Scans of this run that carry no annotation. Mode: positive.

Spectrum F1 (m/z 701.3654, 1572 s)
ProductMz;int
142.936;100
165.011;15
193.193;13
304.992;8
391.211;14
621.402;14
701.363;89

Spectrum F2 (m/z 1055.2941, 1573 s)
ProductMz;int
147.065;58
148.065;27
188.992;8
207.031;41
209.030;10
221.085;69
222.080;22
266.994;12
281.052;100
282.051;16
295.099;14
326.970;6
341.018;61
342.018;20
355.067;54
356.069;48
369.119;17
415.046;20
429.088;49
430.090;13
503.104;13
517.420;7
555.493;10
658.691;10

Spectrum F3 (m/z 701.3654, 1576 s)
ProductMz;int
104.992;17
142.937;97
147.003;9
184.950;5
288.145;17
304.995;25
309.136;5
642.452;5
701.365;100

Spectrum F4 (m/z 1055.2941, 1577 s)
ProductMz;int
147.066;49
167.104;25
207.030;26
208.031;17
221.083;100
221.179;6
222.083;41
267.999;10
281.051;87
282.055;26
295.102;26
321.158;7
327.191;8
341.015;32
342.011;10
355.068;68
356.070;25
370.116;11
384.953;6
415.039;11
416.040;10
429.087;30
503.101;8
504.114;13
564.078;4

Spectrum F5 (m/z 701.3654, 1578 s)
ProductMz;int
123.043;8
142.937;74
185.039;6
253.102;12
304.992;16
313.123;6
313.277;3
621.412;8
701.362;100

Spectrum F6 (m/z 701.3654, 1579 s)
ProductMz;int
104.992;13
142.937;99
195.008;6
304.991;10
323.252;6
497.230;5
581.411;24
701.367;100

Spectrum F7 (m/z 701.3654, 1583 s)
ProductMz;int
136.117;4
142.938;100
155.067;8
304.991;16
305.227;7
701.365;80

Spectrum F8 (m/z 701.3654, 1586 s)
ProductMz;int
104.991;7
106.995;11
123.040;10
142.938;78
283.277;3
304.990;10
319.333;3
395.202;4
621.414;4
701.364;100

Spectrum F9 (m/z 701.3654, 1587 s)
ProductMz;int
142.939;90
304.987;21
581.410;9
701.363;100

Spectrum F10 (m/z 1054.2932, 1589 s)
ProductMz;int
123.078;6
147.066;21
171.114;8
207.033;45
221.084;73
273.112;6
281.051;48
295.105;13
327.189;5
341.015;43
355.069;100
415.039;12
429.087;17
481.249;6

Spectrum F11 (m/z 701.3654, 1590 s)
ProductMz;int
107.086;18
124.938;8
142.938;99
231.059;6
304.986;16
381.151;6
456.337;5
581.418;7
621.396;4
701.364;100

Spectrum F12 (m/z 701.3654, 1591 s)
ProductMz;int
103.986;4
135.002;10
142.938;100
304.992;16
571.279;5
701.365;65

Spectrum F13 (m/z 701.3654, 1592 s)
ProductMz;int
137.095;6
142.938;100
145.063;5
254.280;10
282.272;8
304.989;33
372.160;11
581.410;7
701.363;96

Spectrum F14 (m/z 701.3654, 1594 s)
ProductMz;int
142.938;97
171.115;5
177.015;5
185.044;11
286.153;5
304.992;7
340.287;12
581.418;6
621.396;8
701.364;100

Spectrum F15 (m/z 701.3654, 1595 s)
ProductMz;int
123.041;4
137.131;12
142.937;100
267.118;8
304.991;57
701.366;60

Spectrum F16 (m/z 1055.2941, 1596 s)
ProductMz;int
147.066;52
172.140;9
207.031;36
208.031;12
221.084;100
222.083;23
281.050;79
282.046;31
295.110;6
296.098;6
341.015;26
342.015;12
355.068;69
356.066;56
415.036;21
429.089;26
430.090;22
476.022;7
489.054;17
504.101;14
610.490;21

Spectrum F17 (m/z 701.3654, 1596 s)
ProductMz;int
142.938;82
197.080;10
273.255;5
304.992;7
421.225;4
535.289;4
621.410;28
660.372;7
670.360;6
701.359;100

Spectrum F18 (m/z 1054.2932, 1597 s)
ProductMz;int
147.065;26
147.078;5
207.030;7
221.083;100
266.999;9
281.048;42
295.103;7
341.017;31
355.069;40
415.032;17
429.087;12
503.107;9

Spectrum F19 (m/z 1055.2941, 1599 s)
ProductMz;int
147.064;66
208.026;10
221.081;100
222.083;8
267.005;30
268.000;5
281.050;76
341.015;66
355.069;63
356.072;30
370.129;4
400.986;14
415.038;7
416.039;17
429.086;38
430.085;23
503.100;23
504.099;8

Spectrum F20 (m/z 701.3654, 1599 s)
ProductMz;int
123.080;5
134.999;7
137.058;21
142.938;75
177.007;13
184.950;5
282.277;17
304.992;31
428.121;7
470.284;3
501.416;3
581.410;15
621.411;33
701.362;100

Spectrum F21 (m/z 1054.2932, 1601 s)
ProductMz;int
133.063;5
144.079;15
147.066;14
207.031;25
221.083;66
265.018;8
266.999;29
281.049;72
295.104;6
341.014;22
355.069;100
400.975;15
415.032;18
429.087;37
503.106;9

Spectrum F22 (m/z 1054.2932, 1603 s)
ProductMz;int
147.065;19
195.095;16
207.029;18
221.084;100
281.050;44
295.100;27
337.208;10
341.016;46
355.069;90
400.985;7
429.087;17
489.054;7
577.124;15
600.571;6

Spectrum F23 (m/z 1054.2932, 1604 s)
ProductMz;int
116.081;4
147.066;30
149.097;4
207.033;6
221.084;95
266.999;14
279.231;6
281.051;85
341.017;39
355.071;100
415.033;23
429.087;37
503.106;8

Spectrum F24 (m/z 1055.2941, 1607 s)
ProductMz;int
147.065;28
148.066;11
196.105;6
207.030;40
221.083;58
222.083;12
281.050;34
282.051;35
341.017;16
342.018;18
355.068;100
356.069;16
415.033;14
416.040;6
429.080;7
430.090;10
476.000;8
503.106;5
564.069;5
624.458;4
701.349;9

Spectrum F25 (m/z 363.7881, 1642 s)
ProductMz;int
111.879;5
128.871;28
142.870;26
144.865;27
157.874;60
170.861;4
172.864;73
173.867;52
185.811;58
188.901;5
199.793;41
200.800;28
202.819;9
218.865;44
228.794;81
244.794;29
246.806;100

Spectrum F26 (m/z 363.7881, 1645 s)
ProductMz;int
111.869;28
118.061;25
127.866;5
129.880;39
144.865;26
157.894;28
172.860;74
173.868;100
174.875;62
183.800;29
199.795;29
218.813;11
218.867;81
228.795;98
229.802;16
242.797;14
244.789;47
244.865;11
245.802;15
276.878;25

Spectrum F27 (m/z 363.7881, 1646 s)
ProductMz;int
111.867;8
157.874;11
172.863;37
173.869;34
183.799;20
185.812;5
186.951;10
200.798;18
201.811;5
218.808;4
218.869;18
228.795;100
229.802;21
230.822;12
244.789;7
246.804;11
273.798;6
274.800;4

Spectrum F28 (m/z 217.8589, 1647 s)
ProductMz;int
100.933;7
111.869;62
114.958;22
127.864;100
143.859;5

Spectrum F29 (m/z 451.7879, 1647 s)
ProductMz;int
172.861;28
174.883;5
183.818;30
192.031;18
216.873;40
217.802;42
226.796;15
227.810;11
228.898;5
242.800;4
243.298;35
243.801;18
244.813;58
245.796;22
271.799;35
272.805;100
276.809;12
299.229;16
316.797;65
361.790;14

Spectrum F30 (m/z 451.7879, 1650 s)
ProductMz;int
170.865;20
199.814;46
201.104;24
216.879;9
217.802;14
226.802;23
227.811;32
242.793;30
244.808;30
244.869;8
245.798;50
271.726;12
271.798;33
272.805;100
273.793;9
274.771;12
287.764;6
287.793;14
301.737;8
316.798;54
361.783;24

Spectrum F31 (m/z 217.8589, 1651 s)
ProductMz;int
111.868;62
127.864;100
130.924;25
135.869;11

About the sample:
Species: Oldenlandia diffusa
Instrument: 6545 Q-TOF LC/MS
Preparation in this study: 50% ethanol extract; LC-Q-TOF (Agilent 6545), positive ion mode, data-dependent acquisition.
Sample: material: herbal medicine (traditional Chinese medicine) extract; extract: 50% ethanol
Title: TCM BHSSC 50% EtOH extract Positive ion data
